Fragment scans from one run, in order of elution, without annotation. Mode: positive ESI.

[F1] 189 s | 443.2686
323.225  100
443.264  59
309.208  39
383.250  28
341.239  4
324.231  2

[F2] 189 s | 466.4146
431.261  100
406.237  82
449.377  82
431.356  46
323.226  35
324.237  34
324.221  21
449.284  20
405.222  15
403.355  12

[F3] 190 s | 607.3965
607.398  100
323.224  96
301.139  92
329.244  60
431.390  24
341.233  7
165.088  6
589.487  5
572.490  5
547.135  5

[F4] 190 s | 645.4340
301.141  100
367.284  12
585.390  5
525.256  4
301.077  4

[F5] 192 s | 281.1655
151.028  100
150.026  85
149.023  54
281.162  23
207.090  20
206.090  9
205.084  4
123.034  4
121.029  4
263.233  3

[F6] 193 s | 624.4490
431.388  100
624.446  84
165.089  34
607.424  14

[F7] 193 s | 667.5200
667.519  100
323.225  17
309.209  16
607.496  15
383.246  4
327.223  1
301.148  1
625.511  1

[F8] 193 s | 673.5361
329.243  100
673.534  92
367.282  15
613.503  8
389.266  5

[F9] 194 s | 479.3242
479.328  100
59.063  19
88.113  11
309.213  5
443.389  5
419.214  4
419.243  4
443.267  2
461.402  2
351.328  2

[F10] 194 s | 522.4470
505.427  100
522.449  55
469.403  26
487.416  23
481.213  12
184.074  7
451.385  7
481.229  6
132.139  5
459.416  5

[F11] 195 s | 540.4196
523.421  100
505.428  49
253.108  39
487.415  20
191.105  18
251.204  17
400.979  12
469.398  9
505.368  9
165.090  8

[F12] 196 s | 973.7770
973.768  100
689.502  79
913.748  27
913.713  11
913.615  9
931.767  8
615.473  7
443.262  5
629.479  5
629.438  5

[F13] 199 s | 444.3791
444.380  100
427.380  32
59.062  28
185.118  15
324.234  14
323.230  7
315.254  5
409.362  5
203.124  3
302.143  3

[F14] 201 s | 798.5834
391.284  100
798.589  22
149.023  15
279.160  7
408.312  5
167.033  5
261.149  3

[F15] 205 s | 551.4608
533.454  100
515.453  50
491.275  25
497.415  25
265.218  22
415.350  10
534.455  9
497.443  6
361.273  5
120.086  4

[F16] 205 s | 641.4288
641.437  100
219.173  86
624.413  8
301.140  6
581.240  4
581.281  4
521.262  4
111.098  3
624.386  3
606.389  3

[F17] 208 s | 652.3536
652.349  100
88.111  14
592.377  7
592.416  6
635.475  2
592.927  2
261.102  1
262.123  1

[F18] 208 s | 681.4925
681.491  100
664.452  19
672.978  15
664.356  6
552.328  5
133.086  4
679.405  2
177.111  1
621.428  1
386.328  1

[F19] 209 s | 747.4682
618.316  100
747.471  73
674.387  28
506.196  26
562.249  26
730.453  23
562.275  17
276.099  10
382.146  9
177.091  7

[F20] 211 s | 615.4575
615.454  100
606.939  12
133.086  4
607.439  3
598.510  3
177.110  2
282.251  2
89.061  2
555.369  1
480.797  1

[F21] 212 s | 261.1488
98.975  100
139.998  26
159.033  26
99.978  21
160.003  20
158.996  20
141.007  18
160.035  12
226.179  10
200.055  9

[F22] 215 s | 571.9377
571.931  100
563.415  24
133.085  4
353.204  4
221.135  3
89.060  3
562.909  3
490.471  3
177.109  2
437.280  2

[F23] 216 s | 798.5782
391.282  100
798.586  19
149.022  17
279.161  7
167.033  6
408.309  4
261.144  3

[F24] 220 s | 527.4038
527.402  100
518.885  31
133.086  7
518.914  6
384.243  6
177.111  5
341.342  5
519.400  4
89.060  4
353.213  3

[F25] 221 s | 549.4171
549.414  100
489.254  27
540.904  20
317.106  9
541.406  7
532.280  7
133.086  6
489.233  5
89.060  4
341.341  4

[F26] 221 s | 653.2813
636.333  100
653.285  61
597.227  10
580.280  10
524.206  6
580.259  6
597.195  5
413.263  3
593.407  3
523.198  3

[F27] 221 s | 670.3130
653.280  100
670.313  26
597.218  23
541.156  12
653.360  6
409.065  2
652.396  2

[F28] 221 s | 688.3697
392.289  100
391.279  67
393.295  60
551.285  48
149.023  48
279.169  45
280.167  36
503.312  31
167.029  31
150.028  31

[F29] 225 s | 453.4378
453.434  100
413.268  27
436.401  21
59.062  15
397.246  13
62.979  8
413.281  7
351.228  3
344.055  3
88.112  2

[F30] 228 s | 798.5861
391.285  100
149.023  16
798.590  16
279.159  7
167.033  6
408.314  4
261.149  3

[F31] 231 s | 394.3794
151.027  100
150.026  93
149.022  73
394.374  58
152.032  45
59.062  40
169.038  22
281.162  15
168.038  14
282.172  13

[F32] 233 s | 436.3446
436.343  100
377.128  17
391.282  14
149.022  10
261.044  7
401.303  4
419.375  4
401.336  3
217.047  3
419.313  3

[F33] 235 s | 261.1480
98.975  100
159.036  27
99.977  25
201.065  16
158.995  16
160.041  14
140.002  13
141.007  8
244.111  7
159.995  6

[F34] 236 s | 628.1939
371.102  100
355.071  80
628.195  78
445.120  30
223.062  20
266.998  17
429.088  15
281.050  15
341.020  15
297.078  9

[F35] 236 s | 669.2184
219.174  100
669.221  79
596.377  35
59.062  14
279.097  12
413.269  10
652.358  5
203.148  4
637.402  3
609.492  3

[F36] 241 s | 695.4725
580.540  100
695.474  50
219.174  45
678.457  23
622.381  4
242.116  3
489.176  3
678.524  3
460.285  2

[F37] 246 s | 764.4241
764.424  100
579.535  25
219.174  8
220.178  7
747.466  6
221.181  5
546.264  4
691.391  1
704.417  1
762.114  1

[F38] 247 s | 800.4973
800.500  100
392.288  41
391.285  17
393.292  17
149.025  6
59.063  4
413.276  4
414.267  3
167.033  2
261.156  2

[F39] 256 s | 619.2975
619.297  100
589.284  13
563.227  3
361.156  3
533.221  2
117.010  2
563.252  1
602.446  1
601.432  1
417.227  1

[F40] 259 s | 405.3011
405.303  100
149.022  35
71.086  13
85.103  8
387.324  6
261.154  6
127.149  5
57.070  4
113.131  4
275.165  4

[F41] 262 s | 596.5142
596.511  100
579.492  56
561.488  36
543.479  23
515.482  7
525.467  5
533.489  4
263.238  2
385.369  2
317.115  2

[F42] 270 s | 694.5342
579.535  100
694.538  27
677.518  3

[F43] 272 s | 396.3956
59.063  100
396.396  88
338.340  11
121.099  2
118.123  2

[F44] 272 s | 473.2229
417.159  100
473.222  47
361.097  15
147.020  14
305.034  7
165.031  6
229.003  6
210.991  4
147.117  4
159.020  2

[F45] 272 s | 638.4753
621.310  100
509.186  12
565.248  9
453.123  3
335.177  2

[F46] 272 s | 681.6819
621.309  100
509.185  10
565.244  8
622.314  6
621.415  6
344.351  4
453.123  3
59.063  3

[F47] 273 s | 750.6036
413.267  100
750.599  34
579.525  2
184.071  2

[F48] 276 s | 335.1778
335.179  100
271.204  26
279.107  17
149.025  17
243.171  11
223.053  8
213.158  8
256.976  7
305.164  6
277.131  5

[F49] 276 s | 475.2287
419.165  100
475.227  74
418.164  26
417.162  11
147.020  7
363.097  5
362.101  3
419.255  3
363.120  3
335.171  3

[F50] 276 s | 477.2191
417.159  100
335.176  46
361.095  30
279.115  21
271.208  15
223.050  11
305.033  10
477.219  8
215.142  7
213.163  3

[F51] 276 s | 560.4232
560.426  100
88.112  22
542.472  3
483.377  2

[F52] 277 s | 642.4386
625.407  100
625.320  90
642.438  62
505.351  31
385.297  17
119.085  14
513.199  12
512.192  10
487.349  9
569.252  6

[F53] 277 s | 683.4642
623.318  100
622.314  18
567.251  17
683.473  15
511.191  12
510.187  9
566.251  6
621.312  4
336.181  2
509.184  2

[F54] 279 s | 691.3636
691.361  100
71.062  18
413.268  11
301.140  4
263.143  1
648.330  1
661.390  1

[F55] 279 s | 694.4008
694.399  100
579.533  26
74.098  10
621.307  3
565.246  1
692.197  1

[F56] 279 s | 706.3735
706.379  100
86.072  16
646.304  11
622.304  7
621.316  4
433.096  3
373.096  2
358.076  2
86.096  2
184.065  2

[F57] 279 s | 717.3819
717.380  100
184.072  36
97.076  26
621.341  5
659.266  4
681.542  3
125.002  1
700.490  1
566.306  1

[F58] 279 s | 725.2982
643.294  100
725.294  58
624.321  11
684.242  9
623.319  5
622.312  4
102.129  3

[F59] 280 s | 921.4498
643.294  100
921.443  67
301.140  17

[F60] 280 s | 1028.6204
621.311  100
638.337  49
1028.617  24
565.247  8
509.179  4
391.284  3

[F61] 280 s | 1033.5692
1033.574  100
643.293  67
413.265  37

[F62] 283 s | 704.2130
644.294  100
704.214  78
373.099  16
357.065  15
447.119  15
431.089  14
355.068  13
371.100  12
669.177  10
372.098  8

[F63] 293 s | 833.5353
816.520  100
219.174  32
598.354  24
760.462  15
414.269  12
380.186  10
760.432  10
542.275  9
704.383  9
542.298  9

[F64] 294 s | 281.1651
151.028  100
150.026  81
149.022  57
281.166  22
207.093  18
206.087  8
123.034  5
122.032  4
121.028  4
205.085  4

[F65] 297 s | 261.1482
98.976  100
261.144  56
201.105  55
159.038  34
140.005  31
141.004  27
159.000  24
160.000  22
99.977  21
160.038  17

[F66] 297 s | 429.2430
429.243  100
165.090  15
383.329  4
59.062  2
119.088  1

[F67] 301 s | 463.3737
463.377  100
445.377  12
446.122  7
430.096  3
301.148  3
342.028  3
59.062  2
342.010  2
417.357  2
409.365  2

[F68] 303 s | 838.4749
838.483  100
698.531  11
697.523  5
780.543  4
697.551  3
778.476  3
638.459  3
639.461  2
832.379  1
780.585  1

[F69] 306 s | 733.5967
675.544  100
184.073  25
733.595  21

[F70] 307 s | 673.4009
613.432  100
184.078  65
673.391  52
656.412  46
638.485  45
59.063  7
59.071  3

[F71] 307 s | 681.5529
681.552  100
622.476  19
621.306  11
498.487  11
565.251  2
509.188  2
474.471  1
492.473  1
468.461  1
59.063  1

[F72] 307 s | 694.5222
694.523  100
579.532  93
492.477  6
474.474  4
664.980  3
407.259  2

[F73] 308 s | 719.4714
719.476  100
219.174  69
702.442  67
184.073  23
441.295  12
616.416  8
646.381  6
616.388  6
301.135  5
496.294  4

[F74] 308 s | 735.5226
735.534  100
677.552  88
697.517  24
184.075  16
676.547  14
676.478  10
638.441  8
514.459  7
705.503  7
552.474  7

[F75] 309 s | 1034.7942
1034.784  100
697.523  85
643.278  45
644.291  32
697.552  23
413.263  22
638.449  19
414.265  18
643.323  18
644.308  15

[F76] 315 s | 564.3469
564.345  100
219.175  44
346.177  30
260.164  13
547.394  5
413.322  3
547.339  2
413.334  2
547.312  2
546.915  2

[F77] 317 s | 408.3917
149.023  100
391.286  74
167.031  15
279.158  12
408.394  7
261.146  6
113.132  4
71.086  3

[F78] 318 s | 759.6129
701.562  100
759.604  33
184.072  19

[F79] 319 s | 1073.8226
723.545  100
724.539  32
1073.809  30
664.482  11
723.588  7
665.472  3
540.472  3
664.457  3

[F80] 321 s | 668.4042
651.382  100
595.320  40
668.412  34
539.257  11
159.080  6
253.119  6
215.142  5
231.076  4
309.183  3
483.183  2

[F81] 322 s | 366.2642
88.113  100
366.266  30
349.348  3
279.096  3

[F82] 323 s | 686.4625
391.285  100
279.157  31
686.465  24
149.024  22
205.084  7
167.033  6
408.315  4
261.150  3
645.281  2
113.132  2

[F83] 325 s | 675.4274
675.424  100
184.073  42
617.166  1
657.528  1
617.188  1
495.481  1
397.297  1

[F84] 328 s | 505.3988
59.064  100
115.088  2

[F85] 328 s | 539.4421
539.445  100
59.062  39
495.306  28
261.117  17
504.445  14

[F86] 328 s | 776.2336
776.234  100
371.102  30
355.070  27
445.120  17
741.198  14
429.089  13
281.052  11
184.073  11
503.107  10
717.445  10

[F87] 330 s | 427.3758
427.380  100
185.116  94
139.111  32
410.407  28
297.249  27
315.252  19
203.136  15
121.099  14
71.087  11
105.032  7

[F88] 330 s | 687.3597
392.290  100
391.288  60
279.159  38
149.023  31
409.317  23
280.157  22
205.084  12
150.023  7
391.312  7
113.134  5

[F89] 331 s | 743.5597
743.565  100
684.490  15
560.501  12
184.074  4
711.543  2
684.526  2
711.576  1
559.493  1
717.455  1
726.501  1

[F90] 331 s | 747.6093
747.603  100
689.558  84
184.072  35
469.331  5
729.588  4
301.144  3

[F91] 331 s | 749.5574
749.560  100
690.483  27
566.488  17
691.570  1
184.073  1

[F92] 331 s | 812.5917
754.538  100
812.594  35
184.073  13

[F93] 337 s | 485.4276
485.433  100
59.063  29
418.375  1

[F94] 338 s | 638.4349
621.312  100
638.436  28
509.187  23
565.252  18
88.113  6
223.050  4
453.128  4
279.114  4
335.176  3
271.207  3

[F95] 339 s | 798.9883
391.287  100
184.074  65
738.536  37
392.280  16
447.341  13
392.302  12
149.024  11
778.541  8
697.259  8
149.039  6

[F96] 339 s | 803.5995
219.174  100
220.177  82
786.534  36
221.181  23
744.466  7
620.469  6
730.468  5
203.143  3
204.144  2

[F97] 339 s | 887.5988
887.594  100
802.543  13
743.455  4
103.087  3
104.071  3
756.541  3
756.565  2
843.541  2
756.586  2
619.488  2

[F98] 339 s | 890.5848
613.519  100
890.576  53
873.546  15
610.322  12
808.513  8
832.585  7
327.289  6
828.504  5
873.581  4
828.466  4

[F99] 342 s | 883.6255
883.634  100
823.528  23
825.596  4
720.421  3
100.112  3
778.536  3
764.449  2
725.561  2
304.021  2
839.518  2

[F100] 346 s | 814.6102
756.556  100
814.605  27
184.072  11
755.465  2
631.473  2

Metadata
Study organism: Homo sapiens
Study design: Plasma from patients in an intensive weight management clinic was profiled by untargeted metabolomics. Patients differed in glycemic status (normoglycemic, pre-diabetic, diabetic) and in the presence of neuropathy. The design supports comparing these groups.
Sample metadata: method: reversed-phase LC-MS QTOF positive mode; neuropathy: no neuropathy; clinical group: Pre-diabetic
Dataset: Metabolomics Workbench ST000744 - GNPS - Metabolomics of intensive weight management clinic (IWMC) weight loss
